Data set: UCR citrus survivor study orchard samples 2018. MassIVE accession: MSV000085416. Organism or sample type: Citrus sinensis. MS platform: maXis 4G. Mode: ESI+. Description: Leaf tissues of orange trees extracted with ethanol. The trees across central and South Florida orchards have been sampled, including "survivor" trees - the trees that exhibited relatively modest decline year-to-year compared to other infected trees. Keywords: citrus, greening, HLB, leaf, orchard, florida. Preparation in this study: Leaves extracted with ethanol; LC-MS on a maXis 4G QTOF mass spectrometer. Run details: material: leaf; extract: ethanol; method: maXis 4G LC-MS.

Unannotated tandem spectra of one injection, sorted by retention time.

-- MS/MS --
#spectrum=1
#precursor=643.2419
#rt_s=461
m/e                RelativeIntensity
643.244            100
641.268            12
625.225            8
623.248            8
608.263            16
600.254            12
599.246            38
582.231            9
581.242            13
580.231            8
521.211            11
512.243            10
466.230            11
412.110            14
410.105            9
383.161            13
346.151            8
319.227            9

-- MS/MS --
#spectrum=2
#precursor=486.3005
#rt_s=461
m/e                RelativeIntensity
486.304            100
484.309            14
484.257            13
483.254            29
329.144            13
325.179            14
313.273            14
312.129            13
269.118            31
264.101            13
259.096            47
250.155            27
229.093            17
209.096            21
203.070            13
189.054            22
174.131            13
131.049            16

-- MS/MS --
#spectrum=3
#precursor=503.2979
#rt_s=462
m/e                RelativeIntensity
503.298            100
501.284            7
485.203            5
377.320            3
346.075            4
291.155            6
266.093            6
265.080            29
259.096            14
235.135            6
231.171            3
230.085            4
229.053            5
203.073            4
189.049            5
133.108            4
121.101            5
95.090             5

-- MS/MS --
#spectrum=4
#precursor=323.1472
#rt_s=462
m/e                RelativeIntensity
323.149            89
299.090            10
297.110            15
290.085            9
282.078            13
281.081            100
275.157            9
271.098            16
266.136            9
257.145            8
243.060            6
241.051            27
239.069            17
225.083            8
224.115            6
213.054            12
192.031            6
155.090            7

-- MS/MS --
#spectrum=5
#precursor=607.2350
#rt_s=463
m/e                RelativeIntensity
565.250            10
551.228            6
549.249            8
521.216            6
505.221            7
477.223            5
462.195            4
459.217            4
459.169            5
434.194            7
432.189            10
419.177            7
406.212            7
350.148            13
349.140            100
346.244            7
281.082            5
243.170            5

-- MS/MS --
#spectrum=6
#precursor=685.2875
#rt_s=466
m/e                RelativeIntensity
685.285            100
683.322            10
683.265            14
668.255            22
667.277            31
654.279            12
653.252            14
637.248            26
636.218            10
635.243            13
609.240            10
607.223            22
567.196            11
555.260            12
509.218            10
482.197            11
458.089            10
266.156            11

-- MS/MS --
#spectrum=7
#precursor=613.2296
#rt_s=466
m/e                RelativeIntensity
613.229            100
588.229            6
587.238            12
586.238            45
585.234            74
557.203            6
541.189            10
540.196            21
539.192            47
509.146            5
496.170            5
481.149            7
456.182            8
442.161            13
429.189            6
414.162            6
401.152            5
400.154            7

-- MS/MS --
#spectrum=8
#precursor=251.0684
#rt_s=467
m/e                RelativeIntensity
251.070            100
239.091            14
235.129            10
211.064            9
197.070            7
196.113            46
195.107            8
195.070            13
194.098            15
182.099            8
181.089            54
177.054            9
168.080            18
140.078            15
129.066            10
128.057            16
127.040            12
101.010            17

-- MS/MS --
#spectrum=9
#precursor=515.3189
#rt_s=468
m/e                RelativeIntensity
515.321            100
513.349            15
477.199            5
475.663            5
425.185            5
419.261            5
407.227            5
401.712            6
392.144            5
347.309            5
271.093            5
260.103            9
259.097            56
229.052            9
228.985            5
219.064            5
203.109            5
189.093            5

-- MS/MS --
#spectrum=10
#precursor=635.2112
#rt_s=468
m/e                RelativeIntensity
635.212            100
633.351            9
633.204            10
632.460            9
617.270            10
615.423            10
591.232            9
519.129            11
498.254            9
472.712            8
445.168            12
443.205            8
411.318            9
368.075            8
223.121            13
221.152            10
167.102            11
159.122            10

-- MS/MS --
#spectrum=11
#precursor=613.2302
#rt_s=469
m/e                RelativeIntensity
613.226            78
611.291            47
610.274            100
609.265            14
586.244            22
585.231            54
566.250            18
557.272            15
550.251            17
540.229            15
540.186            18
539.200            56
465.241            16
429.189            24
422.175            15
345.057            19
271.097            18
173.100            20

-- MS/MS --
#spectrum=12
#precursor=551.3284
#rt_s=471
m/e                RelativeIntensity
549.344            10
534.320            9
533.323            16
445.270            9
403.139            7
269.172            31
268.170            100
251.162            7
250.159            32
235.134            7
212.108            26
200.109            16
198.128            27
194.095            17
184.112            9
182.096            18
181.087            8
142.065            15

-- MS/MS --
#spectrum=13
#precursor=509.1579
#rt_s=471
m/e                RelativeIntensity
507.334            6
475.291            16
466.333            7
465.337            12
340.294            12
339.290            100
299.088            14
283.092            6
282.083            17
281.080            70
269.086            8
266.083            36
265.250            4
265.085            4
251.069            29
238.088            4
155.012            8
95.085             6

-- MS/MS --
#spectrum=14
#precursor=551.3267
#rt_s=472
m/e                RelativeIntensity
549.343            21
549.251            11
533.311            14
445.260            8
403.141            12
269.172            34
268.169            100
265.074            8
250.160            40
213.106            8
212.109            34
200.113            11
198.129            29
182.097            25
181.090            10
167.073            8
165.054            17
142.064            8

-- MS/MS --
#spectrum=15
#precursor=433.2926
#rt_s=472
m/e                RelativeIntensity
433.294            100
431.278            5
431.265            5
424.226            6
415.282            19
392.019            4
387.254            12
386.830            4
376.127            4
369.243            7
359.270            5
352.077            4
349.183            5
306.101            4
259.164            4
161.131            5
154.179            4
133.109            5

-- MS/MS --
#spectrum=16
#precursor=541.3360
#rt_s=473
m/e                RelativeIntensity
541.334            100
506.220            1
479.243            1
359.116            1
322.107            1
299.090            5
282.082            4
282.028            1
281.079            25
277.143            2
272.058            1
269.129            1
217.046            1
185.043            1
165.055            1
156.038            3
153.097            1
144.040            1

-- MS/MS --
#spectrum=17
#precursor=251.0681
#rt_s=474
m/e                RelativeIntensity
251.071            100
235.137            49
234.129            29
233.113            13
212.011            13
210.103            20
207.103            14
195.111            12
195.067            19
180.079            13
168.094            13
168.077            11
167.001            13
156.095            14
147.115            11
138.064            11
88.041             16
85.952             19

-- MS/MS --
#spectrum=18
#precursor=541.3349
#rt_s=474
m/e                RelativeIntensity
541.334            70
538.309            6
538.267            4
521.638            4
426.144            5
386.103            5
357.136            8
301.096            5
300.090            5
299.089            31
283.287            5
283.091            4
282.081            18
281.079            100
252.165            4
196.037            3
191.020            3
145.065            3

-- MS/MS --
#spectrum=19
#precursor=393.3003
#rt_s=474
m/e                RelativeIntensity
393.302            100
350.140            13
349.275            9
349.058            10
347.254            38
333.100            9
317.979            10
313.094            9
292.202            8
284.098            11
281.078            9
256.070            9
237.081            10
223.174            16
169.127            9
145.099            9
131.003            8
115.113            12

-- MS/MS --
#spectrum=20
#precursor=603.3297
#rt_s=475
m/e                RelativeIntensity
600.419            6
431.184            7
350.146            7
349.141            59
346.243            17
345.243            100
282.082            6
281.128            6
244.176            16
243.172            40
229.086            6
203.177            10
183.100            9
163.149            7
147.119            8
135.117            8
125.056            16
81.031             17

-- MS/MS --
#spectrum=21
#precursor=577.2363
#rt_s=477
m/e                RelativeIntensity
577.241            100
575.359            10
575.226            6
537.250            22
441.277            6
350.148            28
349.141            80
346.237            7
345.239            13
321.153            7
301.069            6
244.174            6
243.170            19
233.096            7
227.082            7
135.044            7
125.057            18
81.032             12

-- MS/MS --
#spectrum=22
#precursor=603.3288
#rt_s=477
m/e                RelativeIntensity
601.278            7
600.418            9
600.388            7
600.264            8
456.187            8
445.204            9
350.141            16
349.143            100
346.240            28
345.242            91
343.215            8
331.053            7
261.186            11
254.113            7
243.172            36
187.146            10
165.125            7
125.058            17

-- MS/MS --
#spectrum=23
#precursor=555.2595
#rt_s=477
m/e                RelativeIntensity
555.257            17
553.370            9
553.244            12
552.356            31
537.257            6
512.755            7
404.142            23
403.138            100
391.230            8
373.090            11
371.754            6
337.103            7
268.083            6
265.072            15
248.060            8
235.025            10
165.054            71
140.047            6

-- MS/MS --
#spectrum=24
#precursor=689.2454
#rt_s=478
m/e                RelativeIntensity
689.248            100
644.204            16
643.197            28
615.211            17
603.238            22
602.233            26
602.197            17
574.247            15
558.208            14
557.200            42
539.189            25
529.206            21
485.181            16
456.182            17
455.170            23
428.184            31
414.160            17
400.153            16

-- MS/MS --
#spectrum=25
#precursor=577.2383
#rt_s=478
m/e                RelativeIntensity
577.239            100
574.346            5
562.232            5
548.197            5
538.260            5
537.256            16
507.201            10
441.116            9
350.141            16
349.142            43
323.146            6
321.273            5
288.089            22
254.062            5
244.173            6
166.092            6
134.061            9
103.038            5

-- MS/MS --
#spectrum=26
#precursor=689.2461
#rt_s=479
m/e                RelativeIntensity
689.247            100
687.295            23
685.457            24
646.244            23
645.203            32
643.211            24
603.237            43
602.241            77
601.207            33
558.213            51
557.206            42
529.211            40
512.186            22
469.114            21
455.171            45
432.257            31
431.255            59
375.242            36

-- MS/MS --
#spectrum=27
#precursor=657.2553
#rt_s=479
m/e                RelativeIntensity
657.257            33
655.314            100
655.243            5
654.288            6
595.266            16
569.217            4
552.215            6
536.242            5
535.238            8
507.234            4
435.217            7
435.170            4
434.171            4
311.135            5
295.145            4
267.149            4
230.101            4
198.117            4

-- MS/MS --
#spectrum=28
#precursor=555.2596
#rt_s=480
m/e                RelativeIntensity
555.257            17
553.364            11
553.296            20
552.357            46
405.140            16
404.142            25
403.140            85
327.162            9
322.124            13
266.077            8
265.070            27
235.029            9
229.048            9
209.083            36
165.055            100
151.072            11
150.060            10
135.116            20

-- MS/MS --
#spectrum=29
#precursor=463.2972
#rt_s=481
m/e                RelativeIntensity
463.302            44
338.277            24
337.274            100
261.116            2
243.169            2
242.159            6
241.156            6
201.051            5
183.042            8
155.010            2
127.017            3
93.071             2
83.085             3
81.068             5

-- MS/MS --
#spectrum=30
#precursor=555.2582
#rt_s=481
m/e                RelativeIntensity
553.416            18
553.364            34
553.300            100
553.195            26
552.359            92
538.016            16
439.219            26
429.685            16
404.134            27
403.141            41
327.155            34
298.058            18
259.099            19
245.117            15
241.069            26
209.043            16
165.055            72
153.124            40
